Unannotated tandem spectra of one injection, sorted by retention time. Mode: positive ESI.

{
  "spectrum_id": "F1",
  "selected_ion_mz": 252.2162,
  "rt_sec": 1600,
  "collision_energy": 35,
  "data": [[234.950,6],[233.937,24],[228.951,5],[210.989,28],[207.168,100],[150.969,6]]
}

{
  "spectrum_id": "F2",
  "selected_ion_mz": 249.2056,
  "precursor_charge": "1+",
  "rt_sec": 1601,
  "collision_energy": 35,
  "data": [[230.909,9],[192.806,4],[174.960,7],[172.966,100],[116.905,11],[115.048,26],[100.955,5]]
}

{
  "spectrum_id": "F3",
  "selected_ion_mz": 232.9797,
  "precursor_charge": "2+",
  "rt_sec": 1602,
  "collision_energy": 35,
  "data": [[217.928,16],[209.820,14],[191.773,100],[176.849,3]]
}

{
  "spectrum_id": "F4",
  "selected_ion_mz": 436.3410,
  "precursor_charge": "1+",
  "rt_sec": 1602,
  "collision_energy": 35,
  "data": [[419.342,3],[392.027,100],[391.134,14]]
}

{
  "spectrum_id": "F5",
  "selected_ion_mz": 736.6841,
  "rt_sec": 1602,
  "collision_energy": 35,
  "data": [[474.750,85],[396.946,100],[382.077,95]]
}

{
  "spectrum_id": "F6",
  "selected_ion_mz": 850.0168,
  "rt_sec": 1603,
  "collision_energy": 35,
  "data": [[813.836,59],[765.058,30],[759.604,53],[721.658,100]]
}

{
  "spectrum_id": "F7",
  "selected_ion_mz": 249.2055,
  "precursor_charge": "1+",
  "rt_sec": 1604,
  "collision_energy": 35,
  "data": [[231.017,11],[175.107,4],[172.972,100],[116.947,9],[115.001,27],[100.892,7]]
}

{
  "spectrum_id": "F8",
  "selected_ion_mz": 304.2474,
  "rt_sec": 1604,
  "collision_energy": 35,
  "data": [[286.861,100],[285.920,8],[280.790,4],[262.958,27],[241.162,4],[198.962,9]]
}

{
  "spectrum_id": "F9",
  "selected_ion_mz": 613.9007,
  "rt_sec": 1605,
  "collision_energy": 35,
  "data": [[597.306,100],[570.351,46],[383.833,28],[299.320,30]]
}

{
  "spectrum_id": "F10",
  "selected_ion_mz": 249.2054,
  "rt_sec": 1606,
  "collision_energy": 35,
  "data": [[231.023,14],[174.947,9],[173.054,100],[117.052,9],[114.844,34],[100.890,6]]
}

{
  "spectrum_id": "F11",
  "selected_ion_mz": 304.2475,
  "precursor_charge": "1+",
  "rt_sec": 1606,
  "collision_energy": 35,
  "data": [[287.033,100],[284.201,8],[280.945,15],[280.298,3],[263.817,4],[262.866,60],[258.928,3],[258.051,7],[245.084,4],[240.973,4],[198.858,22],[111.011,3]]
}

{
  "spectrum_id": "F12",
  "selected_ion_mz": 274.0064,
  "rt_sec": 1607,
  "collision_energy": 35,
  "data": [[265.277,11],[256.030,100],[254.996,18],[246.087,10],[232.879,44],[230.182,7],[229.173,16],[217.176,13],[215.165,8],[213.256,9],[203.052,21],[199.195,7],[189.092,15],[169.218,13],[163.035,12],[149.009,35],[134.940,7],[108.917,7]]
}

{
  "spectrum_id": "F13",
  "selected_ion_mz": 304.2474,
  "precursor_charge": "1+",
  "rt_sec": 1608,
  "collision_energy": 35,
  "data": [[286.772,100],[286.026,31],[263.975,4],[262.943,29],[258.990,3],[258.142,7],[199.062,11]]
}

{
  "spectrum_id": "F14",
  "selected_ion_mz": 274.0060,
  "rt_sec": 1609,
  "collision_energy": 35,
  "data": [[259.213,16],[256.257,17],[236.996,13],[232.814,100],[214.802,25],[210.877,32],[210.079,10],[204.252,24],[202.168,13],[201.167,66],[192.074,17],[178.081,19],[164.975,11],[164.030,20],[149.112,22],[134.859,22],[123.059,20],[120.968,13]]
}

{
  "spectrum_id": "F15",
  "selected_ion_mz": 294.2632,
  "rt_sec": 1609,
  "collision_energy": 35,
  "data": [[249.087,100]]
}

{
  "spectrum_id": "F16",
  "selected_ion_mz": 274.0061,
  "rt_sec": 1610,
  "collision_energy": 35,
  "data": [[257.147,18],[256.081,100],[254.794,16],[243.039,11],[233.016,77],[228.969,50],[227.214,14],[204.107,25],[199.207,17],[191.182,23],[189.100,17],[178.059,16],[176.182,14],[164.147,21],[150.151,16],[149.095,25],[147.183,16],[120.959,12]]
}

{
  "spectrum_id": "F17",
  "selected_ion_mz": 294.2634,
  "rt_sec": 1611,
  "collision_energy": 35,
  "data": [[276.072,3],[249.070,100]]
}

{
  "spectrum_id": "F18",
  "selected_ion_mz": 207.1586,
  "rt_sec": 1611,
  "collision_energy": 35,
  "data": [[189.137,9],[151.077,100],[145.023,25],[133.025,61],[106.975,4],[89.042,25]]
}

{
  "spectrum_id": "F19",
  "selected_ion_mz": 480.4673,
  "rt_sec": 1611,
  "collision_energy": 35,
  "data": [[464.709,10],[463.006,18],[462.296,54],[452.914,70],[442.124,10],[438.778,27],[438.096,13],[435.342,22],[434.206,100],[422.928,13],[374.969,20],[331.952,26]]
}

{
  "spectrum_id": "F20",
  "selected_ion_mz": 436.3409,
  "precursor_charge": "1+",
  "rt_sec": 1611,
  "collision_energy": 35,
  "data": [[419.174,8],[395.771,5],[392.654,5],[391.992,100],[391.362,29]]
}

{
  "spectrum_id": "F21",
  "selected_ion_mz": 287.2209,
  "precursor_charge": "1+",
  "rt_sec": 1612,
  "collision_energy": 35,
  "data": [[272.239,13],[271.021,79],[270.276,100],[269.076,83],[255.787,10],[246.138,26],[241.937,11],[231.214,14],[227.085,10],[225.147,65],[222.761,27],[213.093,18],[199.248,16],[176.903,13],[174.919,58],[165.142,23],[162.940,17],[125.016,25]]
}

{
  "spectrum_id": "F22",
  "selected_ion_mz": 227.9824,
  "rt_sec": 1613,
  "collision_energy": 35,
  "data": [[211.161,4],[210.025,8],[209.106,10],[186.962,100]]
}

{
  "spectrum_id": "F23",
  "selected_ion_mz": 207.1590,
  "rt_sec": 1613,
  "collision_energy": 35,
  "data": [[189.132,10],[150.967,100],[145.081,32],[133.009,57],[88.990,24]]
}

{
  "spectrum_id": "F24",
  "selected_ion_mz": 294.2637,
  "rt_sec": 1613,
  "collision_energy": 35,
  "data": [[276.061,5],[249.061,100]]
}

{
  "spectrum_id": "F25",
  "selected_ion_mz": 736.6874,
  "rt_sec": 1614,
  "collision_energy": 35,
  "data": [[715.024,100],[701.061,59],[674.765,18],[349.294,41]]
}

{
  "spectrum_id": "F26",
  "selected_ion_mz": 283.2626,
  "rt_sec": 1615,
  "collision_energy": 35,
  "data": [[267.110,10],[265.268,100],[247.299,43],[241.261,7],[237.043,6],[177.114,5],[169.141,6],[163.060,6],[151.065,5],[149.102,14],[135.104,21],[123.150,8],[121.087,11],[109.065,15],[107.038,5],[97.094,6],[95.055,23],[83.042,5]]
}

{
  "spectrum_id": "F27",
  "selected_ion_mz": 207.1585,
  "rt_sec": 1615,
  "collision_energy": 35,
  "data": [[189.126,9],[151.044,100],[145.054,35],[133.054,48],[88.920,19]]
}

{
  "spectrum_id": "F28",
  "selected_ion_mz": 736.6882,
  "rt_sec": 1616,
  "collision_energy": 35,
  "data": [[710.425,100],[542.622,86]]
}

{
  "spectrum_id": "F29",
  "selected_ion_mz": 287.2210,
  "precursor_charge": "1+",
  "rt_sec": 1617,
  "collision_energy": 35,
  "data": [[272.917,57],[272.073,57],[270.959,100],[270.094,41],[269.189,60],[246.037,22],[245.017,21],[242.116,20],[241.184,34],[224.983,93],[222.827,45],[217.033,24],[199.111,15],[189.120,20],[175.002,60],[124.998,15],[123.141,15],[110.843,21]]
}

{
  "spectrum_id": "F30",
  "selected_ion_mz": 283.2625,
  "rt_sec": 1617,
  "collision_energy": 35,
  "data": [[267.007,14],[265.134,100],[247.223,46],[241.152,9],[236.982,7],[213.082,5],[199.020,9],[177.179,7],[169.016,5],[163.028,5],[151.144,5],[149.119,10],[135.032,20],[123.021,7],[120.982,9],[108.990,12],[96.947,11],[94.928,24]]
}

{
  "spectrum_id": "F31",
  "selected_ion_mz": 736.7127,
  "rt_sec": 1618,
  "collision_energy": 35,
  "data": [[718.232,100],[657.629,65],[638.663,74]]
}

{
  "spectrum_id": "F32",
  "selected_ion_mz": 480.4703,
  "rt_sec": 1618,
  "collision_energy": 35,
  "data": [[465.049,28],[461.938,100],[430.888,14],[393.085,30],[255.093,31],[198.117,15]]
}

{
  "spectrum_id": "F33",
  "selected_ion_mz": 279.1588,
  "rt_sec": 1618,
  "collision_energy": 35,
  "data": [[261.141,17],[237.739,40],[234.957,4],[233.155,6],[221.053,3],[204.812,100],[167.034,5],[148.907,41]]
}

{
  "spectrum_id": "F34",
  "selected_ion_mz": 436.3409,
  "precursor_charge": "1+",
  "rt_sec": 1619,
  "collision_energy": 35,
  "data": [[390.975,100],[278.938,3],[149.088,3]]
}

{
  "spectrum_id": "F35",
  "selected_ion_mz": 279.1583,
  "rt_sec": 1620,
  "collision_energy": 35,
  "data": [[260.984,6],[237.745,28],[232.936,4],[221.080,4],[204.800,100],[166.932,7],[148.888,29]]
}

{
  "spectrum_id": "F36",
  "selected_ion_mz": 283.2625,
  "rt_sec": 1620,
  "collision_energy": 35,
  "data": [[267.091,7],[265.927,5],[265.215,100],[241.212,6],[237.131,5],[227.234,4],[191.136,5],[163.092,8],[155.114,5],[151.123,6],[149.029,15],[135.116,11],[123.164,12],[121.030,9],[109.139,17],[107.090,4],[96.962,9],[95.038,17]]
}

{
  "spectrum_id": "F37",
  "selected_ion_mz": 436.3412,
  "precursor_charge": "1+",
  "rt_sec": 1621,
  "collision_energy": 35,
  "data": [[391.084,100],[390.426,20],[148.999,4]]
}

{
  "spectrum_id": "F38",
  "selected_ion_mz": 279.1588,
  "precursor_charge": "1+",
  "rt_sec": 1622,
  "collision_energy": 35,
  "data": [[261.004,20],[243.208,5],[237.898,29],[235.146,3],[233.181,4],[223.098,5],[221.024,4],[204.940,100],[166.983,9],[149.040,27]]
}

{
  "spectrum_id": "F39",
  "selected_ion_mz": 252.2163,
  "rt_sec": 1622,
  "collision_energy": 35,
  "data": [[235.971,7],[233.975,28],[228.817,4],[224.225,3],[210.887,24],[207.056,100]]
}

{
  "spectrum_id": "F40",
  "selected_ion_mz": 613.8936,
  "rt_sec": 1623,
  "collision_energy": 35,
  "data": [[597.128,30],[569.134,57],[567.804,100],[529.912,47],[500.110,49],[484.966,51]]
}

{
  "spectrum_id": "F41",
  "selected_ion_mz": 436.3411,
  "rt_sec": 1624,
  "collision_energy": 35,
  "data": [[391.097,100],[390.352,11],[148.962,3]]
}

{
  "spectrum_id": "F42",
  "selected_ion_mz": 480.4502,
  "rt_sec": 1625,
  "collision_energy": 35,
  "data": [[463.268,35],[461.976,78],[440.226,100],[399.875,28],[323.032,59],[284.111,16]]
}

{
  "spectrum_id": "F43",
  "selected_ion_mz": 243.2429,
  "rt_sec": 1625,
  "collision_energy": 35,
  "data": [[225.081,50],[215.037,4],[201.939,12],[200.907,13],[198.122,100],[197.120,7],[185.195,6],[159.019,4],[134.965,3]]
}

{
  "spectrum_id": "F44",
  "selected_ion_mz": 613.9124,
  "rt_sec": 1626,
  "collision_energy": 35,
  "data": [[567.621,21],[553.471,50],[531.866,100],[523.882,26],[522.067,20],[451.416,19],[412.228,18],[358.057,39],[270.202,59]]
}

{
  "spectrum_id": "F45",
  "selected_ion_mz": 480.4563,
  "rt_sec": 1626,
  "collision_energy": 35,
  "data": [[464.424,100],[462.966,71],[461.713,63],[451.897,48],[450.919,18],[437.253,21],[434.046,13],[399.125,34],[343.907,27],[338.831,35],[264.107,16],[198.129,49]]
}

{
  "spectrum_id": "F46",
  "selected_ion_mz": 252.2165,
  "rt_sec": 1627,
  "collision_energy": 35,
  "data": [[237.089,4],[236.109,7],[233.952,31],[223.988,4],[210.937,41],[207.197,100],[196.084,5],[151.131,4],[118.028,3]]
}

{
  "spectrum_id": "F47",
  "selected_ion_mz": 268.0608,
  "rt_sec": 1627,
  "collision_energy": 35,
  "data": [[259.148,5],[253.153,7],[251.181,10],[250.098,100],[249.222,38],[244.778,8],[231.095,7],[226.992,35],[225.263,7],[223.034,25],[211.958,9],[169.964,8],[165.001,8],[147.064,6],[111.926,9],[97.987,5],[96.971,7],[95.047,15]]
}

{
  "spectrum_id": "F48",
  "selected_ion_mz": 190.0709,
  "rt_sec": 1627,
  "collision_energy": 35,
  "data": [[173.067,7],[172.024,27],[166.855,5],[148.860,100],[145.007,7],[144.118,3]]
}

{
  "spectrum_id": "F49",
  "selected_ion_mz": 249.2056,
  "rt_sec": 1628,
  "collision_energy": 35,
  "data": [[230.987,13],[202.954,3],[175.038,4],[173.032,100],[116.944,11],[114.960,30],[100.974,6]]
}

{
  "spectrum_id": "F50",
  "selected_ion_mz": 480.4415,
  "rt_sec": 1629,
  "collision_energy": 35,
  "data": [[470.835,35],[463.801,71],[462.557,100],[454.781,53],[439.693,75],[438.962,15],[394.104,24],[392.001,23],[371.124,30],[366.262,30],[363.186,21],[306.216,23]]
}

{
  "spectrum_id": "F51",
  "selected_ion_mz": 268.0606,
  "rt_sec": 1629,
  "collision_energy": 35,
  "data": [[253.034,10],[252.163,9],[251.071,5],[250.079,100],[249.093,40],[231.977,7],[226.952,30],[225.097,5],[223.116,26],[222.000,7],[209.214,8],[197.967,3],[183.161,6],[152.017,7],[126.111,4],[98.126,7],[96.921,7],[94.964,4]]
}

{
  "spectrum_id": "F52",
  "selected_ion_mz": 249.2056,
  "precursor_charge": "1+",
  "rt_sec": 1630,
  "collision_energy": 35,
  "data": [[230.969,12],[174.912,6],[172.960,100],[132.939,3],[116.885,13],[100.923,6]]
}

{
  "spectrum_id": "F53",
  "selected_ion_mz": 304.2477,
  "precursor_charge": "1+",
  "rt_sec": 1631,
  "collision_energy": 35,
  "data": [[294.898,4],[287.250,85],[285.834,37],[283.999,6],[281.963,10],[277.037,5],[263.801,13],[262.894,100],[260.105,5],[258.754,5],[257.962,16],[240.942,20],[231.802,7],[204.960,3],[199.069,45],[159.130,4]]
}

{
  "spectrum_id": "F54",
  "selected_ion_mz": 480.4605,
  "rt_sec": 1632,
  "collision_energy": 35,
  "data": [[472.053,26],[461.877,86],[453.820,70],[442.884,46],[439.327,66],[435.186,100],[416.741,50],[392.146,62],[378.210,32],[300.851,40],[225.091,48]]
}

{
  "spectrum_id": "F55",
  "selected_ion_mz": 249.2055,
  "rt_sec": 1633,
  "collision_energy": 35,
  "data": [[231.003,10],[175.032,7],[173.003,100],[116.988,15],[115.025,21],[100.901,5]]
}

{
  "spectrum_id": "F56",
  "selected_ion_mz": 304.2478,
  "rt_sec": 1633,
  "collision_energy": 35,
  "data": [[287.352,17],[283.054,3],[280.718,33],[276.130,12],[274.280,6],[268.027,6],[263.910,21],[263.051,100],[258.937,16],[258.163,13],[240.951,9],[240.029,9],[228.156,8],[218.910,5],[203.111,8],[199.157,31],[161.071,9],[110.974,3]]
}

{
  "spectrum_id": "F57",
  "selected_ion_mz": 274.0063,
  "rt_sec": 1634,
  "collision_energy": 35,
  "data": [[256.130,57],[255.205,38],[232.893,100],[230.039,13],[228.984,79],[218.267,28],[217.224,47],[215.148,39],[213.031,16],[211.060,18],[203.217,36],[188.998,28],[177.142,13],[173.095,22],[163.111,61],[161.089,25],[145.011,21],[121.053,21]]
}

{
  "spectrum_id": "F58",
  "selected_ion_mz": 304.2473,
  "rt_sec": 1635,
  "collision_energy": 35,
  "data": [[286.936,100],[286.075,52],[280.798,8],[270.234,3],[263.000,28],[259.020,6],[257.925,6],[241.114,10],[199.015,16]]
}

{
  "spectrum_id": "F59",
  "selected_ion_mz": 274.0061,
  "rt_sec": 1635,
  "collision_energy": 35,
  "data": [[264.305,8],[256.232,69],[255.123,45],[233.746,13],[232.840,100],[231.270,46],[228.260,18],[213.944,8],[201.217,16],[196.162,15],[189.009,27],[177.193,16],[175.187,10],[164.076,29],[163.060,22],[134.960,13],[109.070,14],[95.039,10]]
}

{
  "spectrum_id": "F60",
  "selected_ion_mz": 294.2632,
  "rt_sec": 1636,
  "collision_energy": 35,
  "data": [[275.905,3],[249.043,100],[172.981,3]]
}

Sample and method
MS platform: LTQ-FT (Thermo Fisher Scientific)
This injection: a blank or control run
Study: LC-MS analysis of parsley
Repository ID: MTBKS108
